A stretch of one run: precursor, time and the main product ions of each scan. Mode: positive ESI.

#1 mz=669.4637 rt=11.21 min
mz,intensity
87.049,91
158.966,76
226.955,244
526.346,72
554.370,70
665.957,488
666.210,999
666.459,986
666.707,442
666.772,109
666.950,389
667.104,73
667.156,87
667.202,304
667.445,257
667.704,101
667.781,153
667.948,88

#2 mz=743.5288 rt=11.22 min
mz,intensity
117.094,495
175.135,418
380.250,457
389.252,552
409.269,693
438.290,999
447.296,855
467.309,749
496.331,541
496.833,480
505.333,515
525.355,480
554.375,517
563.378,469
621.416,570
679.464,572
737.502,638
740.504,413

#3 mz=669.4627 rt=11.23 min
mz,intensity
87.049,86
158.967,160
226.955,321
432.279,68
467.809,75
504.322,66
525.353,78
555.375,70
665.956,659
666.208,999
666.459,818
666.707,605
666.957,360
667.117,67
667.201,349
667.447,245
667.694,100
667.791,67

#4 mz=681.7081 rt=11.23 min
mz,intensity
117.095,60
313.204,51
395.255,57
395.757,44
402.261,49
409.769,46
417.267,96
431.274,46
467.309,74
475.305,48
496.330,73
504.334,55
525.351,76
548.356,45
563.371,51
678.416,103
679.461,116
681.707,999

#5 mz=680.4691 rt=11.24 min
mz,intensity
117.095,249
175.135,303
226.956,214
447.293,212
467.308,321
496.329,201
525.351,241
526.353,222
533.354,224
554.379,190
621.429,194
676.959,232
677.211,221
677.412,999
677.710,252
677.961,282
678.417,686
680.467,275

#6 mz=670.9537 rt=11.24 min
mz,intensity
99.085,59
115.079,61
133.089,59
158.968,60
226.956,66
439.279,66
447.296,70
460.301,67
468.304,62
475.312,71
496.334,60
511.344,66
656.443,59
667.454,103
667.688,61
667.790,62
669.429,350
670.956,999

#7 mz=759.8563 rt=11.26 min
mz,intensity
117.095,33
380.248,39
389.254,45
409.269,51
431.282,51
433.277,48
438.290,50
460.304,50
467.311,58
489.323,41
496.332,37
496.832,36
505.338,34
518.344,43
547.362,34
679.459,38
737.501,34
759.858,999

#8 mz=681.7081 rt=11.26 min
mz,intensity
117.096,66
389.249,49
409.267,45
417.259,54
431.279,50
447.286,59
467.315,44
496.333,77
511.337,48
533.351,49
547.361,42
554.369,96
563.377,45
620.405,66
678.414,88
679.454,62
679.955,52
681.709,999

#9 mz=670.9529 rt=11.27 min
mz,intensity
87.049,57
117.096,74
226.956,68
352.218,53
438.288,86
446.285,44
447.292,49
482.319,66
496.330,58
518.344,47
526.340,45
548.360,54
554.370,54
621.417,54
665.444,44
667.457,87
669.436,260
670.953,999

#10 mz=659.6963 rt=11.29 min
mz,intensity
158.969,51
226.956,41
409.268,53
431.790,41
446.283,47
467.315,46
496.333,107
511.337,53
525.353,69
554.373,48
555.362,42
583.390,40
612.406,40
613.401,47
656.195,92
656.442,93
656.944,44
659.697,999

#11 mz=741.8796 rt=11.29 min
mz,intensity
117.095,561
380.247,731
389.252,564
409.270,873
409.771,490
438.290,940
438.793,476
447.294,815
467.310,999
467.814,494
496.331,966
505.336,605
525.352,912
554.372,613
563.376,530
621.419,637
679.461,832
737.502,889

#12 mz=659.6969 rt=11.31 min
mz,intensity
226.957,58
409.265,51
424.270,52
447.294,38
453.297,46
467.307,46
496.339,40
496.833,39
504.327,40
511.834,38
525.352,42
525.858,39
533.353,44
554.375,39
583.397,56
621.425,39
656.199,57
659.696,999

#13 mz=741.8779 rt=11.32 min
mz,intensity
175.136,445
380.247,592
389.252,559
409.269,783
438.291,988
438.792,401
447.294,706
467.311,999
467.810,414
496.332,908
505.336,435
525.351,730
525.853,411
554.371,513
563.377,406
621.419,501
679.460,661
737.503,642

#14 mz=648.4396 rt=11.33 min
mz,intensity
90.981,52
175.137,57
226.954,65
380.250,86
402.256,54
438.290,77
460.302,51
461.301,54
467.311,71
496.332,51
547.364,60
644.942,75
645.185,159
645.437,120
645.677,110
646.426,102
646.931,58
648.440,999

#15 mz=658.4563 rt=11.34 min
mz,intensity
117.094,557
133.090,594
226.956,999
409.266,422
425.268,436
438.288,586
446.290,534
460.304,379
467.308,459
496.335,402
504.326,388
525.856,542
554.374,390
584.391,468
621.411,376
655.929,545
656.184,425
656.424,445

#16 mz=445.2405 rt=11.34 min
mz,intensity
90.980,54
158.968,74
175.037,116
176.068,96
341.191,69
399.237,214
400.246,105
443.264,66
443.298,202
443.338,154
445.242,999

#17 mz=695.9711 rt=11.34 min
mz,intensity
117.094,129
158.966,127
226.956,224
438.291,168
438.792,122
467.309,161
496.332,175
583.391,124
641.435,128
681.451,219
681.705,159
692.464,657
692.715,877
692.964,849
693.219,443
693.460,216
693.713,168
695.977,999

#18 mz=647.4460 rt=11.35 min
mz,intensity
89.064,267
216.928,267
373.235,449
438.291,387
460.302,269
467.303,457
489.311,264
496.331,438
518.345,264
525.357,415
547.367,261
583.900,272
605.407,556
633.923,443
644.931,502
645.190,640
645.434,999
645.690,314

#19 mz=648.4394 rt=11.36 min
mz,intensity
117.094,44
175.138,42
395.258,39
431.281,70
438.290,39
447.299,39
489.323,43
496.833,49
504.332,49
519.840,39
525.354,46
554.877,39
576.384,43
645.186,55
645.672,48
646.428,94
646.936,50
648.439,999

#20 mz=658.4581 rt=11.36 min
mz,intensity
115.079,982
117.095,587
157.105,671
216.924,627
226.955,863
389.249,938
409.271,697
438.289,736
446.284,710
460.301,793
467.309,911
496.331,999
511.331,600
525.847,824
554.878,605
569.372,618
576.378,631
655.936,868

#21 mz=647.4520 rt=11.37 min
mz,intensity
158.969,298
226.954,246
351.225,209
373.237,213
431.775,224
447.290,218
453.297,268
496.328,235
496.840,257
518.353,209
563.375,248
598.396,231
606.391,220
609.383,211
644.403,235
645.183,999
645.442,618
645.686,213

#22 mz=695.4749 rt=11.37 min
mz,intensity
226.955,281
438.288,150
447.288,131
496.332,166
525.351,160
583.395,152
612.419,198
642.428,130
681.456,277
681.963,173
691.982,172
692.465,970
692.716,872
692.963,880
693.213,597
693.453,186
693.723,131
695.478,999

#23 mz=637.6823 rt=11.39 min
mz,intensity
89.064,64
90.980,134
117.095,59
158.968,291
226.954,725
362.934,75
389.253,69
409.269,78
438.294,64
467.311,56
525.353,88
554.371,66
634.175,239
634.433,172
634.678,139
634.936,88
635.416,81
637.681,999

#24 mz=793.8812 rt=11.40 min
mz,intensity
175.134,29
186.126,29
226.954,39
395.255,34
453.287,37
467.311,39
482.315,43
496.329,32
511.336,28
540.356,33
569.381,30
598.406,36
679.461,31
744.841,85
745.186,144
745.514,84
745.856,45
793.880,999

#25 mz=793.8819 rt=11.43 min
mz,intensity
115.080,43
117.094,55
226.952,44
409.274,37
424.268,60
438.294,47
453.295,40
467.312,51
482.319,47
540.357,54
554.378,44
569.377,43
744.841,158
745.181,136
745.513,78
745.853,41
791.029,41
793.879,999

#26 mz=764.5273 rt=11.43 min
mz,intensity
117.094,63
380.249,61
389.249,65
409.270,68
438.286,83
447.295,72
467.310,98
496.328,88
525.355,58
554.366,51
679.464,57
737.502,67
744.849,327
745.181,417
745.514,204
745.848,118
746.183,53
764.530,999

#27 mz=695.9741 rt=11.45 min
mz,intensity
117.095,152
226.951,107
409.272,115
438.293,112
467.302,111
496.328,88
555.370,85
583.393,95
621.415,95
641.437,78
679.465,82
681.457,109
692.470,242
692.719,394
692.966,239
693.220,128
693.467,164
695.971,999

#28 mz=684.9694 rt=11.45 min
mz,intensity
175.135,106
226.953,80
388.242,120
409.271,95
467.310,66
496.333,62
496.833,71
533.346,97
665.957,64
670.448,68
670.958,112
681.463,428
681.705,604
681.959,706
682.208,401
682.459,155
682.702,65
684.963,999

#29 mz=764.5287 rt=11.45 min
mz,intensity
380.247,46
389.253,58
409.266,74
438.286,56
438.793,65
447.296,69
467.311,95
496.330,88
496.833,47
525.354,58
554.375,57
621.413,45
679.463,58
744.847,245
745.180,204
745.517,156
745.849,83
764.527,999

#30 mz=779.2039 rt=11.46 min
mz,intensity
117.095,43
175.137,37
389.248,39
402.259,33
409.269,37
438.286,42
447.293,46
460.299,42
467.309,57
489.321,37
491.318,35
496.330,36
518.347,68
547.364,45
563.371,41
737.492,32
777.021,34
779.203,999

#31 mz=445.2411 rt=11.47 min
mz,intensity
90.981,101
107.970,79
158.968,68
176.069,71
226.952,62
341.192,92
399.235,219
400.238,54
443.260,67
443.302,253
443.339,207
445.243,999

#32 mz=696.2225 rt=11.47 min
mz,intensity
117.095,97
157.124,67
158.968,85
218.920,63
226.954,139
409.266,60
496.331,63
504.330,78
525.349,77
583.391,76
681.443,77
681.705,71
692.466,70
692.714,124
692.966,151
693.218,80
693.466,86
696.220,999

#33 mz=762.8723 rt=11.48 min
mz,intensity
175.134,217
380.248,307
438.290,361
438.790,215
447.289,257
467.308,408
496.330,316
505.335,214
554.377,335
621.422,303
737.503,283
744.846,401
745.183,557
745.518,265
759.519,652
759.856,999
760.197,660
760.523,322

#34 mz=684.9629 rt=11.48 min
mz,intensity
117.094,79
226.952,73
496.331,62
518.342,102
562.371,95
563.376,75
620.412,68
670.451,135
670.701,147
670.953,102
681.462,261
681.706,420
681.960,427
682.206,247
682.457,75
682.723,72
683.458,67
684.962,999

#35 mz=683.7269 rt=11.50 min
mz,intensity
117.094,137
226.956,145
388.245,115
475.307,120
496.331,103
496.832,119
583.389,131
591.393,119
670.446,108
670.698,132
680.464,451
680.716,642
680.969,599
681.220,440
681.459,865
681.708,999
681.957,838
682.215,342

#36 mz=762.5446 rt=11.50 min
mz,intensity
117.096,495
380.249,433
409.270,556
438.287,842
467.310,714
496.329,633
505.335,569
525.350,581
563.381,485
583.393,488
621.415,442
679.459,601
737.502,518
744.849,606
745.182,598
759.521,995
759.860,999
760.194,863

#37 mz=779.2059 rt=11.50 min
mz,intensity
117.095,40
233.176,40
375.232,34
409.270,34
431.277,46
438.291,56
447.298,40
460.305,66
467.311,53
489.319,43
505.333,51
518.348,51
525.857,36
547.367,43
554.377,34
576.388,41
679.460,45
779.203,999

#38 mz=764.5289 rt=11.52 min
mz,intensity
117.095,55
380.249,46
389.253,45
409.267,86
438.292,96
438.791,47
447.293,66
467.308,78
467.813,52
496.329,66
525.351,77
554.373,59
621.417,52
679.459,46
737.502,55
745.181,88
745.515,47
764.529,999

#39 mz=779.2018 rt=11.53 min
mz,intensity
87.049,37
99.086,38
117.094,41
179.121,38
402.257,36
409.263,43
431.275,40
438.290,68
460.304,48
460.799,42
467.311,37
489.322,56
496.333,58
496.835,37
518.344,39
518.847,37
549.363,39
779.204,999

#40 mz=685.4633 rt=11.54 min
mz,intensity
117.093,97
175.136,57
380.248,59
402.268,71
417.265,63
475.306,76
504.321,58
525.854,56
554.374,72
584.388,57
627.423,55
670.705,87
670.948,79
681.969,119
682.214,108
682.448,59
683.447,58
685.465,999

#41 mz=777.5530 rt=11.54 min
mz,intensity
117.095,794
175.136,628
380.250,549
409.267,706
431.280,511
438.289,711
460.305,779
467.307,738
489.321,918
491.317,493
496.333,999
505.337,594
525.354,704
547.367,661
576.380,605
576.888,448
621.419,515
737.496,529

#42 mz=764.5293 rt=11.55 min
mz,intensity
117.095,49
175.135,46
380.250,69
409.268,57
438.290,77
438.792,51
447.294,53
467.310,89
496.328,76
496.833,39
505.333,51
525.355,63
525.850,42
554.370,45
679.461,46
737.502,66
745.182,43
764.528,999

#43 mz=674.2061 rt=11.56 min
mz,intensity
233.177,54
380.753,55
467.310,75
482.316,58
496.326,78
525.355,55
540.352,62
540.856,60
583.887,57
612.912,58
659.447,80
659.700,95
670.446,74
670.703,270
670.958,378
671.203,177
671.447,131
674.205,999

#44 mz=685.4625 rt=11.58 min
mz,intensity
87.049,51
133.090,58
226.956,61
380.247,62
409.268,65
438.295,68
447.292,70
467.305,58
496.331,64
504.325,64
518.349,54
533.345,82
598.398,69
620.914,53
627.431,50
681.957,65
683.449,55
685.465,999

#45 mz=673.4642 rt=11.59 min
mz,intensity
226.954,129
373.235,137
389.246,122
409.267,168
424.281,113
447.284,113
460.316,129
467.312,196
482.316,161
496.328,174
569.883,124
669.930,308
670.445,657
670.699,859
670.952,595
671.204,596
671.447,158
673.460,999

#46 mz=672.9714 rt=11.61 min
mz,intensity
99.085,156
117.095,196
429.286,153
439.287,192
447.295,213
467.316,170
482.319,194
504.330,148
511.335,162
525.862,151
659.455,171
669.430,492
669.932,790
670.441,999
670.703,721
670.951,577
671.200,380
671.444,286

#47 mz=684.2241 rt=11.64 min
mz,intensity
117.095,211
380.248,96
438.293,194
453.296,166
460.292,106
496.333,154
533.351,120
540.349,108
547.366,105
569.370,102
583.388,109
679.456,122
680.469,123
680.720,999
680.970,912
681.216,588
681.465,343
681.708,172

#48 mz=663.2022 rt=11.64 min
mz,intensity
90.981,62
157.126,61
158.966,117
226.954,254
431.275,54
438.790,56
482.308,52
518.337,68
525.363,55
554.383,82
554.867,52
612.424,56
648.686,82
659.692,229
659.939,261
660.200,307
660.450,122
663.200,999

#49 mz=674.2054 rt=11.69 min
mz,intensity
409.269,73
417.271,43
438.291,49
447.295,45
453.300,62
467.313,60
467.821,45
496.329,54
511.838,41
518.337,40
525.355,57
533.349,41
554.375,74
621.411,46
670.694,44
670.954,47
671.457,53
674.205,999

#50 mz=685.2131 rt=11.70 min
mz,intensity
81.038,33
226.957,37
389.245,44
402.258,48
409.268,43
409.766,35
467.303,54
496.327,45
525.362,40
533.340,33
554.377,40
554.873,42
563.361,43
576.382,37
679.447,41
681.709,44
683.442,42
685.211,999

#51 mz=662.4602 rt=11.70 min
mz,intensity
90.982,280
158.966,435
226.954,688
380.249,360
409.268,239
438.289,217
438.785,243
467.319,278
490.322,325
496.331,268
525.350,247
659.451,486
659.695,999
659.951,619
660.199,409
660.442,221
660.692,390
662.451,617

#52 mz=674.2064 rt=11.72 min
mz,intensity
117.095,54
371.245,46
380.249,50
424.276,41
424.777,49
438.289,80
447.293,51
453.292,51
467.312,57
496.335,73
496.837,49
497.325,45
526.350,43
540.355,52
583.391,66
599.395,52
671.447,50
674.208,999

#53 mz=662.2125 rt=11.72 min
mz,intensity
90.982,243
158.969,271
226.953,999
409.270,227
424.275,326
438.292,352
447.293,352
467.313,468
518.341,216
519.338,317
547.365,339
583.396,245
591.896,258
641.444,295
659.449,306
659.690,669
659.946,619
660.202,546

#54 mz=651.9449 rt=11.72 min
mz,intensity
90.981,163
158.966,78
226.954,152
242.935,60
380.261,55
409.268,52
424.275,58
496.327,53
511.334,48
648.439,429
648.693,380
648.843,56
648.939,519
649.189,360
649.432,223
649.688,79
650.417,94
651.941,999

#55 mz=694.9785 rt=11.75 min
mz,intensity
87.049,109
157.125,123
226.955,323
409.264,115
436.939,126
446.282,128
467.304,156
496.337,141
674.218,133
674.457,292
674.705,124
680.976,108
691.470,501
691.727,629
691.975,999
692.222,305
692.472,199
693.439,129

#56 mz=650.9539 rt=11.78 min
mz,intensity
226.954,302
467.316,172
496.330,136
504.829,117
518.348,168
554.376,220
555.365,153
569.379,139
584.395,134
647.439,523
647.932,264
648.108,131
648.201,160
648.440,999
648.692,604
648.940,554
649.189,162
649.431,449

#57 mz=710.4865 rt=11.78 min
mz,intensity
99.083,92
226.954,111
496.331,94
583.396,90
674.209,143
691.730,84
695.457,93
695.969,130
696.220,155
696.467,194
706.819,98
706.975,253
707.232,412
707.470,484
707.729,202
707.979,131
708.483,104
710.483,999

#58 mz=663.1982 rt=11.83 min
mz,intensity
158.967,61
226.953,120
380.250,38
380.750,31
389.254,26
403.251,29
409.273,34
416.272,27
433.274,31
447.290,33
468.300,29
489.324,38
490.325,34
496.836,35
525.356,35
554.373,28
612.422,27
663.200,999

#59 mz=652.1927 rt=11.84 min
mz,intensity
117.096,40
158.967,45
226.953,38
311.017,35
352.222,39
380.249,44
381.238,41
402.263,49
447.293,39
467.313,36
496.331,39
554.866,54
555.364,64
648.692,74
648.932,38
649.439,77
650.412,49
652.192,999

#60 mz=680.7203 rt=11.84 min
mz,intensity
117.094,85
175.136,112
438.289,135
467.314,85
496.830,92
525.354,110
583.387,115
612.414,119
641.438,126
663.201,332
663.449,129
677.407,325
677.454,162
677.707,181
677.948,94
678.210,85
678.410,194
680.719,999

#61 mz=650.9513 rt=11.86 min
mz,intensity
176.070,444
226.955,593
243.944,466
380.246,431
409.264,450
438.292,511
467.313,393
525.352,454
525.855,362
583.895,349
641.436,412
647.443,999
647.751,412
648.106,374
648.440,660
648.688,698
648.941,618
649.414,771

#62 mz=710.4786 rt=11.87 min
mz,intensity
275.151,56
389.248,58
409.269,69
438.294,121
447.294,71
467.811,55
473.979,75
496.320,59
505.331,76
548.362,59
554.371,85
584.384,75
612.421,59
691.733,113
695.968,69
707.231,76
707.484,77
710.480,999

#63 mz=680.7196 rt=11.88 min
mz,intensity
409.267,107
438.292,153
467.308,107
525.354,94
554.372,125
554.876,117
583.397,107
612.415,76
662.947,131
663.200,145
677.410,260
677.461,144
677.716,240
677.959,283
678.208,150
678.406,187
678.458,161
680.718,999

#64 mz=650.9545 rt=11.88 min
mz,intensity
99.087,259
117.093,270
226.954,999
371.241,284
380.246,267
438.289,359
467.311,378
496.823,337
525.348,567
547.365,262
554.864,278
612.411,275
647.431,910
647.761,359
648.429,866
648.692,343
649.192,270
649.423,494

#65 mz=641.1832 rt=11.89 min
mz,intensity
162.051,67
162.999,80
226.957,131
447.294,75
467.303,65
496.328,77
533.852,58
554.873,60
617.905,81
637.691,231
637.920,120
641.184,999

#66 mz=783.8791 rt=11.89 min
mz,intensity
117.094,47
186.127,49
380.249,70
409.269,48
438.290,100
447.296,56
467.311,105
496.333,68
496.835,52
525.352,51
554.374,65
621.416,49
679.458,45
737.500,40
764.191,49
764.532,85
764.863,76
783.878,999

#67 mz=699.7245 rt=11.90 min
mz,intensity
90.982,110
157.126,70
158.967,157
226.954,583
362.925,73
417.264,85
446.281,84
460.307,69
496.326,74
680.463,72
680.968,99
681.218,101
688.472,77
696.212,172
696.470,223
696.721,181
696.972,82
699.726,999

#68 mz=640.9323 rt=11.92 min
mz,intensity
162.999,53
389.255,52
417.260,58
496.334,56
533.347,62
617.410,135
637.440,173
637.544,76
637.691,73
637.928,68
640.932,999

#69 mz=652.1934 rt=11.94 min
mz,intensity
158.966,29
226.953,28
409.258,38
410.259,25
438.289,51
496.326,34
496.831,32
497.319,39
525.350,63
526.345,25
554.375,30
554.879,25
555.364,30
584.386,34
612.920,39
621.416,26
649.432,40
652.193,999

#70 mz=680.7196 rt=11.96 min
mz,intensity
226.955,69
380.250,87
409.268,140
438.287,194
438.791,71
496.333,117
496.834,73
554.373,106
612.415,109
662.951,154
663.193,176
663.449,155
677.452,405
677.708,627
677.962,605
678.211,408
678.458,243
680.718,999

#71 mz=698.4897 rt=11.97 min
mz,intensity
158.966,495
175.134,203
226.953,999
362.925,167
373.240,165
389.239,241
445.282,167
467.811,172
680.473,231
680.718,229
680.973,190
681.214,213
695.229,316
695.474,657
695.729,288
695.971,275
696.215,342
696.475,173

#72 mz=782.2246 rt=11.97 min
mz,intensity
117.095,551
175.138,365
186.126,367
351.231,435
380.246,502
409.269,999
438.289,687
447.296,487
467.314,759
496.330,646
496.836,438
505.338,423
525.355,834
554.378,438
583.396,462
621.418,435
679.462,373
737.510,442

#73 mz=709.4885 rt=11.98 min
mz,intensity
226.956,291
409.269,318
438.288,450
467.307,325
496.326,510
505.338,289
525.354,383
525.847,310
612.916,385
679.461,342
688.968,739
689.210,344
689.472,368
706.148,452
706.474,383
707.474,375
707.726,296
709.485,999

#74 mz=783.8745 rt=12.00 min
mz,intensity
157.107,41
380.249,42
389.255,45
409.264,65
438.292,74
438.793,57
447.295,43
467.309,76
467.815,62
496.330,73
496.831,55
525.353,75
525.854,72
554.374,47
554.876,39
563.379,39
737.506,39
783.876,999

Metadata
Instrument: impact
Method: LC-MS C18 positive ESI, maXis Impact
Run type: pooled QC
Accession: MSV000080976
